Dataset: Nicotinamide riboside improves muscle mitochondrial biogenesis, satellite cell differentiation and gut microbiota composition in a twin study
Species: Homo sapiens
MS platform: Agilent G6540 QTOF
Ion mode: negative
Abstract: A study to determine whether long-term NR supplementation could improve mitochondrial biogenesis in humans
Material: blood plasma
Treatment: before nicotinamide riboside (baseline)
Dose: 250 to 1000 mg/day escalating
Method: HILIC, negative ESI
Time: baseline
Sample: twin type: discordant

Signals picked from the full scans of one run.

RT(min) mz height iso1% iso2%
11.72 372.994 1.3e3 - -
11.72 470.992 1.3e3 - -
11.72 547.002 1.2e3 - -
11.73 480.992 1.4e3 - -
11.73 470.998 1.2e3 - -
11.74 374.988 1.5e3 - -
11.74 394.985 1.3e3 - -
11.74 332.998 1.3e3 - -
11.74 633.000 1.3e3 - -
11.76 454.995 1.3e3 - -
11.76 478.996 1.2e3 - -
11.77 538.993 1.3e3 - -
11.77 410.992 1.2e3 - -
11.79 356.992 1.6e3 - -
11.79 552.997 1.3e3 - -
11.80 530.996 1.3e3 - -
11.80 402.996 1.3e3 - -
11.80 597.004 1.3e3 - -
11.84 400.993 1.3e3 - -
11.84 481.000 1.3e3 - -
11.84 511.002 1.3e3 - -
11.84 392.988 1.2e3 - -
11.85 430.995 1.4e3 - -
11.85 504.998 1.3e3 - -
11.86 226.994 1.7e3 - -
11.86 452.996 1.4e3 - -
11.86 619.001 1.4e3 - -
11.88 344.983 1.6e3 - -
11.88 470.995 1.3e3 - -
11.89 318.987 1.6e3 - -
11.90 374.992 1.4e3 - -
11.92 444.990 1.3e3 - -
11.94 382.998 1.2e3 - -
11.95 462.995 1.2e3 - -
11.96 725.003 1.3e3 - -
11.96 360.992 1.2e3 - -
11.97 454.997 1.4e3 - -
11.97 577.000 1.3e3 - -
11.99 515.000 1.2e3 - -
12.00 372.999 1.3e3 - -
12.00 288.992 1.3e3 - -
12.00 342.990 1.3e3 - -
12.01 466.996 1.4e3 - -
12.01 226.992 1.3e3 - -
12.01 702.997 1.2e3 - -
12.02 390.999 1.5e3 - -
12.02 458.991 1.4e3 - -
12.02 486.998 1.4e3 - -
12.02 334.993 1.3e3 - -
12.03 394.987 1.3e3 - -
12.03 366.989 1.3e3 - -
12.03 538.993 1.2e3 - -
12.04 438.997 1.4e3 - -
12.05 318.985 1.7e3 - -
12.05 424.996 1.2e3 - -
12.06 484.998 1.4e3 - -
12.06 609.000 1.4e3 - -
12.06 492.997 1.4e3 32 -
12.06 667.000 1.3e3 - -
12.07 296.997 1.4e3 - -
12.08 436.995 1.3e3 - -
12.08 699.003 1.2e3 - -
12.10 400.996 1.4e3 - -
12.11 549.000 1.3e3 - -
12.12 599.003 1.2e3 - -
12.13 316.989 1.4e3 - -
12.13 464.998 1.3e3 - -
12.13 342.991 1.3e3 - -
12.14 244.989 1.5e3 - -
12.14 332.997 1.2e3 - -
12.15 526.999 1.2e3 - -
12.15 384.995 1.2e3 - -
12.20 468.996 1.3e3 - -
12.20 416.995 1.2e3 - -
12.20 537.004 1.2e3 - -
12.22 494.998 1.2e3 - -
12.23 418.994 1.2e3 - -
12.24 374.992 1.6e3 - -
12.24 332.997 1.3e3 - -
12.25 306.997 1.2e3 - -
12.26 434.996 1.4e3 - -
12.26 372.999 1.3e3 - -
12.26 665.000 1.2e3 - -
12.28 578.995 1.2e3 - -
12.28 554.999 1.2e3 - -
12.29 368.998 1.5e3 - -
12.29 508.993 1.3e3 - -
12.30 424.990 1.3e3 - -
12.31 350.994 1.3e3 - -
12.32 338.995 1.4e3 - -
12.32 713.009 1.2e3 - -
12.33 512.999 1.3e3 - -
12.34 300.994 1.4e3 - -
12.34 610.994 1.3e3 - -
12.34 394.993 1.2e3 - -
12.36 386.989 1.2e3 - -
12.39 341.001 1.4e3 - -
12.39 434.991 1.3e3 - -
12.41 360.989 1.5e3 - -
